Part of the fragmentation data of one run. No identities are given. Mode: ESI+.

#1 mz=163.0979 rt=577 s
++++ [70-100%] | 163.0978 122.0715 54.0346
+++ [30-70%] | 81.0452 136.0869
++ [10-30%] | 113.9639 95.0608
+ [0-10%] | 121.0640 123.0791 72.9377

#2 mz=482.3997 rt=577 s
++++ [70-100%] | 84.0812
++ [10-30%] | 70.0658 86.0604
+ [0-10%] | 67.0549 95.0859 112.1122 89.0601 58.0293 439.8419 482.4003

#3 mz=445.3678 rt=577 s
++++ [70-100%] | 139.0754 69.0705
+++ [30-70%] | 83.0860 57.0706 81.0704 95.0859 97.1017 71.0861
++ [10-30%] | 109.1014 165.0546

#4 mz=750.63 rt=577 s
++++ [70-100%] | 750.6320
+ [0-10%] | 465.3536 81.0705

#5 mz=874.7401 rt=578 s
++++ [70-100%] | 165.0910
+++ [30-70%] | 428.3646 164.0833
++ [10-30%] | 203.1066 138.0676 205.1223 217.1223 189.0910
+ [0-10%] | 429.3700 204.1143

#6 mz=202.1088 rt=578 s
++++ [70-100%] | 161.0821
++ [10-30%] | 202.1087 120.0558
+ [0-10%] | 93.0452 134.0712 79.0296 121.0635 162.0895 179.0929 63.9963

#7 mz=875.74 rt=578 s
++++ [70-100%] | 165.0910
+++ [30-70%] | 428.3646 164.0831
++ [10-30%] | 203.1065 429.3683 138.0676 205.1221 166.0943 217.1221 189.0909

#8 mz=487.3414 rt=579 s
++++ [70-100%] | 95.0859
+++ [30-70%] | 135.0804 441.3360 191.1790 123.1171 121.1012 81.0703 137.1324 123.0806 119.0857

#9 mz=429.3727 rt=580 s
++++ [70-100%] | 165.0910
++ [10-30%] | 57.0706 163.1118 71.0862 205.1222 177.0910 191.1066
+ [0-10%] | 149.0961 85.1017 164.0833

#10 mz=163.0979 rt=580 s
++++ [70-100%] | 163.0978 122.0715 54.0346
+++ [30-70%] | 81.0453 136.0870
++ [10-30%] | 113.9639 95.0608
+ [0-10%] | 121.0636 121.0762 123.0791

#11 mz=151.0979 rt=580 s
++++ [70-100%] | 151.0977 111.0794
+++ [30-70%] | 110.0716
++ [10-30%] | 124.0871 109.0765 134.0713
+ [0-10%] | 69.0454 68.0502 67.0297 83.0609

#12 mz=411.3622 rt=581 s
++++ [70-100%] | 411.3616
+++ [30-70%] | 81.0703 83.0860 95.0859 97.0651 69.0704 161.0958 135.1167 175.1115
++ [10-30%] | 163.1479

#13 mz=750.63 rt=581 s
++++ [70-100%] | 750.6327
+ [0-10%] | 465.3556 112.0874 95.0860

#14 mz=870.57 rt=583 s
++++ [70-100%] | 533.2549 593.2759
+++ [30-70%] | 592.2681
++ [10-30%] | 459.2177
+ [0-10%] | 519.2387 531.2393 460.2246 532.2453 492.2523 461.2319

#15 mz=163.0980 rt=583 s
++++ [70-100%] | 163.0978 122.0715 54.0346
+++ [30-70%] | 81.0453 136.0870
++ [10-30%] | 113.9639 95.0608
+ [0-10%] | 121.0641 121.0762 123.0790

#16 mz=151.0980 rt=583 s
++++ [70-100%] | 151.0977 111.0794
+++ [30-70%] | 110.0716
++ [10-30%] | 109.0765 124.0871 134.0713
+ [0-10%] | 68.0501 69.0453 83.0609 67.0297

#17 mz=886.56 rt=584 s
++++ [70-100%] | 531.2393 549.2498 503.2447
+++ [30-70%] | 609.2706 559.2339 591.2604 547.2339 521.2599 548.2401 515.2448

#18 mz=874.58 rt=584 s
++++ [70-100%] | 594.2777 595.2819 534.2577 535.2613
+++ [30-70%] | 593.2733 165.0911 533.2547
++ [10-30%] | 596.2844 536.2645 428.3644

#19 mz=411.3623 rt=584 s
++++ [70-100%] | 83.0860
+++ [30-70%] | 411.3621 97.0652 81.0704 69.0705 109.0651
++ [10-30%] | 55.0550 57.0706 71.0861 97.1015

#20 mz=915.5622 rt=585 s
++++ [70-100%] | 549.2505 577.2423 609.2715 531.2402
+++ [30-70%] | 591.2609 637.2684 608.2643
++ [10-30%] | 532.2444 535.2346 550.2551

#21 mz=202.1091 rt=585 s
++++ [70-100%] | 161.0822
++ [10-30%] | 120.0558 202.1089
+ [0-10%] | 179.0928 93.0452 162.0887 79.0296 121.0640 134.0714 95.0608

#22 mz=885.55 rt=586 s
++++ [70-100%] | 547.2340
+++ [30-70%] | 607.2549 503.2478 549.2504
++ [10-30%] | 608.2623 548.2392 475.2070 579.2621 501.2306 535.2298

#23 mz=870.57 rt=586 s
++++ [70-100%] | 533.2556 593.2767
+++ [30-70%] | 592.2689
++ [10-30%] | 459.2182
+ [0-10%] | 519.2393 460.2252 531.2401 532.2458 492.2529 461.2332

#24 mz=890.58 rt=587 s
++++ [70-100%] | 550.2532 551.2575 532.2435 533.2467 611.2776 504.2486
+++ [30-70%] | 610.2740 505.2525 561.2407 593.2672

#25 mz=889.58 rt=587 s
++++ [70-100%] | 550.2519 532.2416 610.2726 504.2473
+++ [30-70%] | 549.2473 592.2625 560.2363 531.2382 503.2430 551.2574

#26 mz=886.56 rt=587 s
++++ [70-100%] | 549.2488 531.2384 609.2693 503.2443
+++ [30-70%] | 591.2592 559.2328 521.2590 547.2328 548.2393 475.2103

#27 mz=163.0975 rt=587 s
++++ [70-100%] | 163.0975 122.0713 54.0345
+++ [30-70%] | 81.0452 136.0868
++ [10-30%] | 113.9638 95.0606
+ [0-10%] | 121.0639 121.0760 123.0787

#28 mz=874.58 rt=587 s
++++ [70-100%] | 594.2786 595.2823 534.2585 535.2617
+++ [30-70%] | 593.2740 533.2551
++ [10-30%] | 596.2852 536.2646 460.2218 461.2264

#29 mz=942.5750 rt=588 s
++++ [70-100%] | 592.2695 608.2633 531.2407 519.2434 533.2587
+++ [30-70%] | 459.2176 579.2219 547.2345 535.2336 591.2626

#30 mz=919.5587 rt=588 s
++++ [70-100%] | 608.2615 549.2505 607.2554
+++ [30-70%] | 547.2335 535.2335 475.2113 548.2398
++ [10-30%] | 579.2629 575.2291 593.2390

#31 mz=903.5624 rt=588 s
++++ [70-100%] | 592.2686 531.2394 533.2572 519.2406
+++ [30-70%] | 565.2451 459.2183 537.2534 591.2611 597.2705 460.2255

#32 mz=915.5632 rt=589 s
++++ [70-100%] | 577.2449 531.2396 549.2502 609.2708
+++ [30-70%] | 591.2604 637.2659 608.2633
++ [10-30%] | 532.2440 592.2659 550.2539

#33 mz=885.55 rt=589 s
++++ [70-100%] | 547.2346
+++ [30-70%] | 607.2556 503.2482
++ [10-30%] | 608.2624 549.2507 548.2397 501.2307 475.2055 579.2629 546.2268

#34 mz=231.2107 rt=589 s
++++ [70-100%] | 231.2109
+++ [30-70%] | 121.1015
++ [10-30%] | 109.1016 95.0860 123.1172 135.1170 161.1326 107.0859 175.1484 111.1171

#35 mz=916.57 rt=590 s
++++ [70-100%] | 549.2498 531.2397 577.2448 609.2700
+++ [30-70%] | 591.2612 578.2480 532.2437 550.2535 592.2650 610.2742

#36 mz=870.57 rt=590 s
++++ [70-100%] | 533.2550 593.2761
+++ [30-70%] | 592.2682
++ [10-30%] | 459.2177
+ [0-10%] | 519.2391 460.2242 531.2399 532.2455 492.2525 461.2326

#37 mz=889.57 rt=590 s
++++ [70-100%] | 550.2533 532.2426 610.2739 504.2482
+++ [30-70%] | 549.2483 592.2639 503.2437 560.2374 531.2396 551.2580

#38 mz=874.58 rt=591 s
++++ [70-100%] | 594.2781 595.2819 534.2581 535.2613
+++ [30-70%] | 593.2736 533.2547
++ [10-30%] | 596.2847 536.2640 461.2267 460.2222

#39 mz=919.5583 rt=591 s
++++ [70-100%] | 608.2637
+++ [30-70%] | 607.2572 549.2524 547.2361 535.2359 475.2144
++ [10-30%] | 548.2408 579.2654 581.2410 519.2466

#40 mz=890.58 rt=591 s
++++ [70-100%] | 550.2543 551.2582 532.2440 533.2469 611.2784 504.2491
+++ [30-70%] | 610.2747 505.2537 593.2682 592.2652

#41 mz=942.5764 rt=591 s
++++ [70-100%] | 592.2703 531.2415 608.2647 533.2597 519.2431
+++ [30-70%] | 459.2189 579.2227 547.2361 475.2130 591.2634

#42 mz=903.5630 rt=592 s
++++ [70-100%] | 592.2690 519.2419 531.2405 533.2574 565.2453
+++ [30-70%] | 459.2192 591.2626 597.2727 537.2532 460.2259

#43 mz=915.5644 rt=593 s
++++ [70-100%] | 549.2508 577.2453 609.2709 531.2402
+++ [30-70%] | 591.2612 608.2636 637.2668
++ [10-30%] | 532.2454 475.2117 550.2540

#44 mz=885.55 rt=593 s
++++ [70-100%] | 547.2336
+++ [30-70%] | 503.2473 607.2548 549.2496
++ [10-30%] | 608.2622 548.2387 475.2062 501.2316 535.2297 579.2628

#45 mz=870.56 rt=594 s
++++ [70-100%] | 533.2560 593.2770
+++ [30-70%] | 592.2692
++ [10-30%] | 459.2184
+ [0-10%] | 519.2397 460.2255 531.2407 492.2530 532.2463 461.2338

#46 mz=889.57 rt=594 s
++++ [70-100%] | 550.2542 532.2434 610.2749 504.2490
+++ [30-70%] | 592.2645 549.2496 560.2384 531.2401 503.2444 551.2593

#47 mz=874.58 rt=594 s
++++ [70-100%] | 594.2789 595.2826 534.2587 535.2618
+++ [30-70%] | 593.2742 533.2555
++ [10-30%] | 596.2853 536.2646 461.2273 460.2223

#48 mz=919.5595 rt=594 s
++++ [70-100%] | 608.2643 607.2573 549.2525
+++ [30-70%] | 547.2357 535.2354 475.2140 548.2433 579.2647 581.2423
++ [10-30%] | 575.2328

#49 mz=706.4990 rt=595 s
++++ [70-100%] | 495.2680
+++ [30-70%] | 439.2052
++ [10-30%] | 496.2715 383.1421 551.3308
+ [0-10%] | 440.2090 57.0709

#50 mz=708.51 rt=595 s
++++ [70-100%] | 495.2680
+++ [30-70%] | 439.2051 496.2715
++ [10-30%] | 440.2087 383.1418 551.3306
+ [0-10%] | 497.2741 57.0709 552.3326 384.1453

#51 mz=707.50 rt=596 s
++++ [70-100%] | 495.2671
+++ [30-70%] | 439.2043 496.2705
++ [10-30%] | 440.2080 383.1413 551.3293
+ [0-10%] | 57.0708 552.3335 384.1454 497.2738

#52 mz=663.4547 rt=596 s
++++ [70-100%] | 439.2039 495.2665
+++ [30-70%] | 383.1411
++ [10-30%] | 57.0707 496.2696 440.2072
+ [0-10%] | 327.0777 384.1452 551.3293 64.0930

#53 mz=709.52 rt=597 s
++++ [70-100%] | 495.2662
+++ [30-70%] | 496.2696 439.2035
++ [10-30%] | 440.2069 383.1410 551.3293 497.2723
+ [0-10%] | 57.0707 552.3326 384.1447

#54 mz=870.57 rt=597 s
++++ [70-100%] | 533.2559 593.2770
+++ [30-70%] | 592.2691
++ [10-30%] | 459.2184
+ [0-10%] | 519.2395 460.2251 531.2402 532.2458 492.2532 461.2336

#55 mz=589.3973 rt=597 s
++++ [70-100%] | 589.3977
+++ [30-70%] | 477.2725 533.3354 421.2098
++ [10-30%] | 306.1640 289.1373 250.1013
+ [0-10%] | 309.0844 365.1470 231.0989

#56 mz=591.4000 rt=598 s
++++ [70-100%] | 591.3972
+++ [30-70%] | 478.2741 534.3366 422.2115 479.2708 535.3339
++ [10-30%] | 423.2064 289.1364 307.1665 306.1631

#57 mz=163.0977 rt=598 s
++++ [70-100%] | 163.0978 122.0715
+++ [30-70%] | 54.0346 81.0453 107.0859 136.0870
++ [10-30%] | 93.0703 113.9640 121.1015 95.0609

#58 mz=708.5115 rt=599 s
++++ [70-100%] | 495.2666
+++ [30-70%] | 439.2043 496.2700
++ [10-30%] | 440.2077 383.1417 551.3301
+ [0-10%] | 57.0708 497.2743 552.3312 384.1462

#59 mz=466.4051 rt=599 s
++++ [70-100%] | 466.4049
++ [10-30%] | 95.0861
+ [0-10%] | 109.1017 260.2378 262.2170 149.1327 205.1953 229.1955 135.1172 121.1014

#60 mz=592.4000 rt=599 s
++++ [70-100%] | 592.3998 479.2720
+++ [30-70%] | 535.3358 423.2081 533.2565 536.3358 480.2728
++ [10-30%] | 306.1642 424.2091 289.1375

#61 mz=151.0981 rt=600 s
++++ [70-100%] | 151.0979 111.0795
+++ [30-70%] | 110.0718
++ [10-30%] | 124.0872 109.0766 134.0714
+ [0-10%] | 68.0502 83.0610 69.0454 67.0298

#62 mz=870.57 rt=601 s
++++ [70-100%] | 533.2546 593.2755
+++ [30-70%] | 592.2675
++ [10-30%] | 459.2173 531.2393
+ [0-10%] | 519.2382 460.2242 532.2444 591.2592 492.2521

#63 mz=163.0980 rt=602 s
++++ [70-100%] | 163.0977 122.0715 54.0346
+++ [30-70%] | 81.0453 136.0870 107.0858 113.9640
++ [10-30%] | 95.0608 93.0704
+ [0-10%] | 121.1014

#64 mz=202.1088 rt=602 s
++++ [70-100%] | 161.0821
++ [10-30%] | 202.1087 120.0558
+ [0-10%] | 93.0450 134.0714 175.0978 121.0639 79.0295 179.0924 162.0885

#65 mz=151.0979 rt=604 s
++++ [70-100%] | 151.0976 111.0793
+++ [30-70%] | 110.0715
++ [10-30%] | 124.0870 109.0765 134.0712 69.0453
+ [0-10%] | 68.0501 67.0296 83.0608

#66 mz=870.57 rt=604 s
++++ [70-100%] | 533.2545 593.2755
+++ [30-70%] | 592.2675
++ [10-30%] | 459.2173 519.2381
+ [0-10%] | 531.2392 460.2237 532.2446 591.2587 492.2514

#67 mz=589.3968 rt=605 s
++++ [70-100%] | 589.3958
+++ [30-70%] | 477.2713 533.3334 421.2086
++ [10-30%] | 306.1636 289.1364 250.1003
+ [0-10%] | 231.0982 365.1451 233.0732

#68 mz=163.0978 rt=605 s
++++ [70-100%] | 122.0715 163.0977 54.0346
+++ [30-70%] | 81.0452 136.0870
++ [10-30%] | 113.9639 95.0608 107.0859
+ [0-10%] | 121.0761 123.0802

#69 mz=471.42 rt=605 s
++++ [70-100%] | 95.0859 109.1014
+++ [30-70%] | 81.0704 123.1170 69.0705 135.1167 121.1013 107.0858 83.0859 149.1324

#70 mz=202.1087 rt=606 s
++++ [70-100%] | 161.0820
++ [10-30%] | 202.1085 120.0557
+ [0-10%] | 79.0295 93.0450 179.0926 134.0710 121.0636 162.0896 102.0916

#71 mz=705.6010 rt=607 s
++++ [70-100%] | 705.5970
+ [0-10%] | 63.9537 495.2642 63.9574 439.2026 421.3267

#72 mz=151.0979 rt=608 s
++++ [70-100%] | 151.0977 111.0794
+++ [30-70%] | 110.0716
++ [10-30%] | 124.0871 109.0765 134.0714
+ [0-10%] | 68.0501 67.0297 69.0454 83.0609

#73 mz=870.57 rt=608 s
++++ [70-100%] | 533.2546 593.2756
+++ [30-70%] | 592.2677
++ [10-30%] | 459.2174 519.2385
+ [0-10%] | 531.2385 460.2236 532.2448 591.2597 461.2317

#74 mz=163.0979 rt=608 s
++++ [70-100%] | 163.0978 122.0715 54.0346
+++ [30-70%] | 81.0452 136.0869
++ [10-30%] | 113.9639 95.0608
+ [0-10%] | 107.0859 121.0641 121.0763

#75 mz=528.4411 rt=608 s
++++ [70-100%] | 84.0813
++ [10-30%] | 109.1015 95.0860 70.0658 135.1166 67.0549 121.1013 86.0606 149.1326 470.4001

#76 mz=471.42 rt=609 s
++++ [70-100%] | 95.0859 109.1015
+++ [30-70%] | 81.0704 123.1170 121.1013 69.0705 149.1326 107.0858 135.1167 83.0859

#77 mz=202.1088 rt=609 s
++++ [70-100%] | 161.0823
++ [10-30%] | 202.1088 120.0559
+ [0-10%] | 93.0452 179.0928 134.0715 79.0297 162.0886 121.0635 175.0976

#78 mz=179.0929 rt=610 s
++++ [70-100%] | 137.0823
+++ [30-70%] | 56.0139 97.0401 95.0609
++ [10-30%] | 179.0931 136.0871 110.0717 138.1026
+ [0-10%] | 162.1030 97.0764

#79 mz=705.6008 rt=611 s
++++ [70-100%] | 705.6006
++ [10-30%] | 63.9116
+ [0-10%] | 63.9079 495.2647 95.0860 493.0579 439.1964 73.0779

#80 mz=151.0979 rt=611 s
++++ [70-100%] | 151.0976 111.0793
+++ [30-70%] | 110.0715
++ [10-30%] | 109.0763 124.0869 134.0712 69.0453
+ [0-10%] | 68.0500 83.0608 67.0297

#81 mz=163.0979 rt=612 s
++++ [70-100%] | 163.0977 122.0715 54.0346
+++ [30-70%] | 81.0452 136.0869
++ [10-30%] | 113.9639 95.0608
+ [0-10%] | 121.0640 123.0803 121.0763

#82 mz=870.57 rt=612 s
++++ [70-100%] | 533.2546 593.2756
+++ [30-70%] | 592.2678
++ [10-30%] | 459.2175 519.2386 531.2392 460.2245
+ [0-10%] | 532.2451 591.2601 492.2523

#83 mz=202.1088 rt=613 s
++++ [70-100%] | 161.0821
++ [10-30%] | 202.1086 120.0558
+ [0-10%] | 93.0452 162.0883 79.0295 179.0925 134.0712 175.0978 121.0641

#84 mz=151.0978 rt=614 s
++++ [70-100%] | 151.0976 111.0793
+++ [30-70%] | 110.0715
++ [10-30%] | 124.0870 109.0764 134.0712 69.0453 68.0501
+ [0-10%] | 67.0297 83.0608

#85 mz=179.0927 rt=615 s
++++ [70-100%] | 137.0821
+++ [30-70%] | 56.0138 97.0400
++ [10-30%] | 95.0608 136.0869 179.0929 138.1023 110.0715 162.1021
+ [0-10%] | 97.0764

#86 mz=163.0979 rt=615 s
++++ [70-100%] | 163.0977 122.0714 54.0346
+++ [30-70%] | 81.0452 136.0869
++ [10-30%] | 113.9639 95.0607
+ [0-10%] | 121.0639 123.0799 72.9377

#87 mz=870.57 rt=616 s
++++ [70-100%] | 533.2543
+++ [30-70%] | 593.2751 592.2672
++ [10-30%] | 459.2168 519.2383 531.2390
+ [0-10%] | 460.2239 532.2452 591.2589 492.2517

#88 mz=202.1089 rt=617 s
++++ [70-100%] | 161.0822
++ [10-30%] | 202.1087 120.0558
+ [0-10%] | 93.0451 162.0893 179.0929 79.0296 121.0641 102.0918 134.0716

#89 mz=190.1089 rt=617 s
++++ [70-100%] | 149.0820 148.0870 190.1082
+++ [30-70%] | 107.0607 150.0903 80.0499
++ [10-30%] | 122.0716 108.0560 67.0297 163.0977

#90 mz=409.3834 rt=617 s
++++ [70-100%] | 95.0859
+++ [30-70%] | 137.1325 109.1017 81.0704 123.1171 121.1013 149.1325
++ [10-30%] | 107.0859 135.1172 69.0705

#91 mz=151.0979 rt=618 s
++++ [70-100%] | 151.0977 111.0794
+++ [30-70%] | 110.0716
++ [10-30%] | 124.0871 109.0765 134.0713 69.0453
+ [0-10%] | 68.0501 83.0609 67.0297

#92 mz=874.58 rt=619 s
++++ [70-100%] | 534.2573 535.2607 594.2768
+++ [30-70%] | 595.2812 593.2722 533.2540
++ [10-30%] | 536.2628 460.2207 461.2249 596.2833

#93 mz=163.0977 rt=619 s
++++ [70-100%] | 163.0976 122.0714 54.0345
+++ [30-70%] | 81.0452 136.0869
++ [10-30%] | 113.9639 95.0607
+ [0-10%] | 121.0635 123.0802 121.0762

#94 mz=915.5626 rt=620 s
++++ [70-100%] | 549.2494
+++ [30-70%] | 577.2438 609.2696 531.2396 591.2597
++ [10-30%] | 637.2657 608.2621 550.2522 475.2098 548.2407

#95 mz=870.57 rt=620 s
++++ [70-100%] | 533.2552
+++ [30-70%] | 593.2762 592.2683
++ [10-30%] | 459.2179
+ [0-10%] | 519.2391 460.2246 531.2397 532.2458 492.2528 591.2607

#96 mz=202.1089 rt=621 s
++++ [70-100%] | 161.0823
++ [10-30%] | 202.1089 120.0559
+ [0-10%] | 93.0452 162.0893 134.0715 79.0297 179.0929 121.0636 175.0976

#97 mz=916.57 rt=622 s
++++ [70-100%] | 549.2499
+++ [30-70%] | 609.2699 577.2448 550.2537 531.2397 578.2479
++ [10-30%] | 610.2735 591.2607 608.2637 592.2650

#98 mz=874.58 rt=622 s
++++ [70-100%] | 534.2578 535.2609 594.2772
+++ [30-70%] | 595.2812 593.2723 533.2545
++ [10-30%] | 536.2640 461.2254 460.2214 596.2841

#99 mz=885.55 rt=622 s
++++ [70-100%] | 547.2341
+++ [30-70%] | 533.2575 607.2853 608.2622 549.2504
++ [10-30%] | 548.2393 475.2071 606.2816 519.2432 535.2360

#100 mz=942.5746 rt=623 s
++++ [70-100%] | 592.2686 531.2397 533.2571 519.2421
+++ [30-70%] | 459.2185 608.2638 591.2638 460.2254 579.2200 547.2343

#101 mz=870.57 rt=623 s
++++ [70-100%] | 533.2551
+++ [30-70%] | 593.2761 592.2683
++ [10-30%] | 459.2179
+ [0-10%] | 519.2389 460.2244 531.2397 532.2460 492.2522 591.2598

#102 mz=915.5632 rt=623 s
++++ [70-100%] | 549.2502
+++ [30-70%] | 577.2449 609.2704 531.2397
++ [10-30%] | 591.2605 637.2660 608.2628 550.2539 475.2121 578.2466

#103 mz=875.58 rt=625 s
++++ [70-100%] | 535.2610 595.2805
+++ [30-70%] | 536.2637 534.2581 594.2762 596.2839
++ [10-30%] | 533.2543 593.2724 461.2248 460.2216

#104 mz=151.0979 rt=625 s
++++ [70-100%] | 151.0978 111.0795
+++ [30-70%] | 110.0717
++ [10-30%] | 124.0871 109.0765 134.0714 69.0454
+ [0-10%] | 67.0298 68.0501 83.0609

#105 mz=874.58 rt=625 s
++++ [70-100%] | 534.2582 535.2614 594.2776
+++ [30-70%] | 595.2818 533.2551 593.2733
++ [10-30%] | 536.2644 461.2266 460.2221 596.2846

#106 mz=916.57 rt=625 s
++++ [70-100%] | 549.2499
+++ [30-70%] | 609.2701 550.2534 577.2447 578.2482
++ [10-30%] | 610.2736 531.2396 608.2637 591.2584 637.2646

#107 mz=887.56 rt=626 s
++++ [70-100%] | 549.2487
+++ [30-70%] | 608.2609 609.2670 535.2328 550.2534 548.2382
++ [10-30%] | 475.2099 533.2574 531.2401 547.2329

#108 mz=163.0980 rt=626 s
++++ [70-100%] | 163.0976 122.0714 54.0345
+++ [30-70%] | 81.0452 136.0868
++ [10-30%] | 113.9638 95.0607
+ [0-10%] | 121.0762 123.0802 121.0639

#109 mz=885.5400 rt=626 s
++++ [70-100%] | 547.2335 533.2557 607.2906
+++ [30-70%] | 549.2495 608.2634
++ [10-30%] | 606.2835 534.2608 548.2379 475.2067 519.2419

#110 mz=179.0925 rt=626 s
++++ [70-100%] | 137.0820 56.0138
+++ [30-70%] | 97.0399 95.0607
++ [10-30%] | 179.0927 136.0869 110.0715 155.9745
+ [0-10%] | 138.1022 162.1021

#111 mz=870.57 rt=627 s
++++ [70-100%] | 533.2548
+++ [30-70%] | 593.2757 592.2678
++ [10-30%] | 459.2175 519.2383
+ [0-10%] | 460.2244 531.2396 532.2451 492.2523 591.2595

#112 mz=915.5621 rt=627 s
++++ [70-100%] | 549.2496
+++ [30-70%] | 609.2703 577.2444
++ [10-30%] | 531.2396 608.2634 591.2595 637.2657 550.2520 578.2462 535.2307

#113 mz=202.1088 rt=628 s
++++ [70-100%] | 161.0824
++ [10-30%] | 202.1090 120.0560
+ [0-10%] | 179.0929 162.0897 93.0453 79.0297 121.0644 134.0716 175.0980

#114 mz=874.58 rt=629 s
++++ [70-100%] | 534.2574 535.2606 594.2770
+++ [30-70%] | 595.2813 593.2716 533.2541
++ [10-30%] | 460.2214 461.2245 536.2631 596.2830

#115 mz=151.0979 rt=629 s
++++ [70-100%] | 151.0976 111.0794
+++ [30-70%] | 110.0716
++ [10-30%] | 124.0870 109.0764 67.0297 134.0712
+ [0-10%] | 83.0608 69.0453 68.0501

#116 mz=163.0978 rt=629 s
++++ [70-100%] | 163.0977 122.0715 54.0346 81.0452
+++ [30-70%] | 136.0869
++ [10-30%] | 113.9639 95.0608
+ [0-10%] | 121.0636 123.0791 140.0818

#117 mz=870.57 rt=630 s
++++ [70-100%] | 533.2549
+++ [30-70%] | 593.2759 592.2678
++ [10-30%] | 459.2176 519.2386 531.2397
+ [0-10%] | 460.2237 532.2459 492.2525 591.2599

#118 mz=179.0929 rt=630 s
++++ [70-100%] | 137.0822
+++ [30-70%] | 56.0139 97.0401 95.0609
++ [10-30%] | 136.0871 179.0930 138.1024 110.0717 162.1024
+ [0-10%] | 97.0765

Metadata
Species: Euphorbiaceae
Mass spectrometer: Q-Exactive Plus
Preparation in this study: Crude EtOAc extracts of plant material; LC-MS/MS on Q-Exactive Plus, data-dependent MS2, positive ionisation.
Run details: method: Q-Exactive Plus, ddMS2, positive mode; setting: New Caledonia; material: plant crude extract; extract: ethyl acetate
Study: New Caledonian Euphorbiaceae part2
